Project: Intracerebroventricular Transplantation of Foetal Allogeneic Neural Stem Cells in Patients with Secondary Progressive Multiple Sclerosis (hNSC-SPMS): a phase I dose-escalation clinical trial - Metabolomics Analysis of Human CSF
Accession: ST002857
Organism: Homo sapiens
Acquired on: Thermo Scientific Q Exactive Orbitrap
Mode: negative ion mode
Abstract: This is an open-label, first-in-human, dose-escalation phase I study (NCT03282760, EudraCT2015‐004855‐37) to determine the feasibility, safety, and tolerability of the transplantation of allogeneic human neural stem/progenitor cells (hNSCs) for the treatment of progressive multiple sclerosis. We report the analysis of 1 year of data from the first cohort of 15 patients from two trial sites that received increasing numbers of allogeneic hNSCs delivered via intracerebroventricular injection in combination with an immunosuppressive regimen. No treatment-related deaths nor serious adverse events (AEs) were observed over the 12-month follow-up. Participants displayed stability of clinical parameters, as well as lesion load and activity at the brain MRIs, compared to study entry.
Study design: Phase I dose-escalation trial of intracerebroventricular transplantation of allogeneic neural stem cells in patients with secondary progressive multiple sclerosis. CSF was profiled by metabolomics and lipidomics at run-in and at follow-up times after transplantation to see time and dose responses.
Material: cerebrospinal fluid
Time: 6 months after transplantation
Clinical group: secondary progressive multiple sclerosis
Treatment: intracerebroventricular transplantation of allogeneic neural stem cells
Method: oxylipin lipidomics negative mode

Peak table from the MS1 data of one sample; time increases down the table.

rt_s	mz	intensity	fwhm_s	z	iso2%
35	312.9517	1.1e5	1	-	-
35	232.9316	7.3e4	2	-	-
35	523.9164	7.1e4	2	-	-
35	175.9680	6.1e4	4	-	-
35	372.8964	5.7e4	3	-	-
35	327.0663	5.5e4	2	-	-
35	413.8777	5.2e4	3	-	-
35	159.1870	4.8e4	4	-	-
35	380.9391	2.2e5	1	-	-
35	411.8808	2.0e5	2	-	-
35	440.8837	1.8e5	1	-	-
35	216.9367	1.7e5	2	-	-
35	292.9745	1.5e5	2	-	-
35	644.8462	1.2e5	1	-	-
35	576.8590	1.1e5	1	-	-
35	508.8710	1.0e5	1	-	-
35	338.9796	9.9e4	3	-	-
35	360.9617	9.4e4	1	-	-
35	306.9899	8.6e4	2	-	-
35	448.9265	8.5e4	2	-	-
35	428.9484	8.1e4	2	-	-
35	479.8684	8.0e4	1	-	-
35	285.0078	7.9e4	2	-	-
35	242.9433	6.1e4	1	-	-
35	352.9954	6.1e4	1	-	-
35	727.8797	5.8e4	2	-	-
35	258.9158	1.8e5	2	-	-
35	406.9672	1.5e5	2	-	-
35	530.8656	1.3e5	2	-	-
35	254.9263	1.2e5	2	-	-
35	297.9006	1.2e5	2	-	-
35	433.8752	1.1e5	2	-	-
35	750.8706	1.1e5	1	-	-
35	261.9141	9.6e4	2	-	-
35	371.9012	7.3e4	1	-	-
35	514.8914	7.3e4	2	-	-
35	337.8933	6.3e4	2	-	-
35	420.9829	5.9e4	2	-	-
35	374.9771	5.2e4	2	-	-
35	336.9419	5.2e4	2	-	-
35	334.9458	4.7e4	2	-	-
35	129.9745	4.7e4	2	-	-
36	397.8887	3.2e5	2	-	-
36	360.9741	3.2e5	2	-	-
36	292.9868	2.7e5	3	-	-
36	171.0265	2.4e5	3	-	-
36	428.9614	2.3e5	2	-	-
36	365.8879	2.2e5	2	-	-
36	462.8783	1.6e5	2	-	-
36	666.8405	1.6e5	2	-	-
36	700.9120	1.5e5	2	-	-
36	598.8530	1.5e5	2	-	-
36	322.9138	1.0e5	2	-	-
36	501.8630	9.4e4	2	-	-
36	582.8779	8.5e4	2	-	-
36	583.1387	8.2e4	37	-	-
36	328.9038	8.0e4	2	-	-
36	569.8506	6.8e4	2	-	-
36	463.0412	6.6e4	2	-	-
36	377.0665	6.3e4	2	-	-
36	680.0569	5.9e4	5	-	-
36	358.9587	5.7e4	2	-	-
36	760.8373	5.7e4	2	-	-
36	173.0298	5.6e4	5	-	-
36	446.9036	5.2e4	2	-	-
36	669.8390	5.0e4	1	-	-
36	439.8880	5.0e4	1	-	-
36	548.8584	4.8e4	1	-	-
36	632.9252	2.5e5	2	-	-
36	496.9500	2.1e5	2	-	-
36	145.0971	1.5e5	2	-	-
36	329.9016	1.4e5	2	-	-
36	768.8995	1.3e5	2	-	-
36	734.8281	1.1e5	2	-	-
36	646.9404	1.1e5	1	-	-
36	718.8530	1.1e5	2	-	-
36	578.9528	1.1e5	1	-	-
36	224.0314	8.7e4	6	-	-
36	378.9167	7.7e4	2	-	-
36	304.9480	6.6e4	1	-	-
36	196.9711	6.1e4	2	-	-
36	782.9154	5.2e4	1	-	-
36	387.0973	5.1e4	4	-	-
36	154.9951	4.9e4	2	-	-
36	398.8856	4.7e4	2	-	-
36	564.9374	2.3e5	2	-	-
36	794.8648	2.0e5	2	-	-
36	213.0850	1.9e5	2	-	-
36	417.0481	1.4e5	2	-	-
36	621.0104	1.3e5	1	-	-
36	131.0814	1.1e5	3	-	-
36	513.0407	9.1e4	1	-	-
36	581.0285	8.3e4	1	-	-
36	445.0543	8.0e4	2	-	-
36	717.0045	7.2e4	1	-	-
36	229.9661	4.3e4	2	-	-
37	173.1035	1.7e5	8	-	-
37	716.8413	1.6e5	1	-	-
37	784.8286	1.4e5	1	-	-
37	390.8908	8.8e4	2	-	-
